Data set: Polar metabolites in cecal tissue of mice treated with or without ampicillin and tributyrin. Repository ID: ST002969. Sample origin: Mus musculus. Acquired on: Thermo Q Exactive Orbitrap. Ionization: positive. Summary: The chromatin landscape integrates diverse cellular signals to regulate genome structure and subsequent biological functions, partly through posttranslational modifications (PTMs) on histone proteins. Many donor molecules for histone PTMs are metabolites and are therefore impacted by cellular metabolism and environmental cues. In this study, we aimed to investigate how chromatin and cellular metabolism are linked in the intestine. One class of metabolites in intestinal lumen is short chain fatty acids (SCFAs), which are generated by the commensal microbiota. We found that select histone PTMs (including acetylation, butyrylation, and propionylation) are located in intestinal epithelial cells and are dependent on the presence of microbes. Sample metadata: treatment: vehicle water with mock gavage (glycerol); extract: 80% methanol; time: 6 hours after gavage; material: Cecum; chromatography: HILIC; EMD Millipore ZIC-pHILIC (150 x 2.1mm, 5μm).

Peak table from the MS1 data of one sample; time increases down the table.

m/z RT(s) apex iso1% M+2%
423.079 969 8.2e4 - -
422.036 969 7.7e4 - -
405.009 969 5.9e4 - -
249.999 969 5.9e4 - -
625.116 970 1.3e5 21 5
776.084 970 7.9e4 28 8
301.152 971 4.5e5 11 -
192.032 971 3.3e5 - -
357.250 971 2.6e5 17 -
235.092 971 2.1e5 - -
292.103 971 1.5e5 - -
274.092 971 1.4e5 - -
168.066 971 1.3e5 - -
423.131 971 7.5e4 - -
336.048 971 7.4e4 - -
151.080 971 6.7e4 - -
277.139 971 6.5e4 - -
664.172 972 2.3e5 24 11
560.090 972 1.8e5 - -
535.096 972 5.4e4 17 -
324.059 973 6.7e5 13 -
353.062 973 2.7e5 - -
292.114 973 1.8e5 - -
749.108 973 2.9e5 22 6
450.128 973 2.5e5 17 -
569.056 973 1.6e5 15 -
546.029 973 1.0e5 14 4
179.128 975 3.6e5 20 -
206.066 975 3.6e5 9 -
187.071 975 8.7e4 - -
245.042 975 6.5e4 - -
697.102 975 1.6e5 27 6
672.107 975 8.4e4 18 -
771.090 975 6.6e4 - -
137.046 977 6.0e5 6 -
276.155 977 3.7e5 12 -
330.058 977 1.8e5 - -
261.144 977 1.6e5 - -
253.122 977 1.2e5 - -
265.103 977 7.6e4 - -
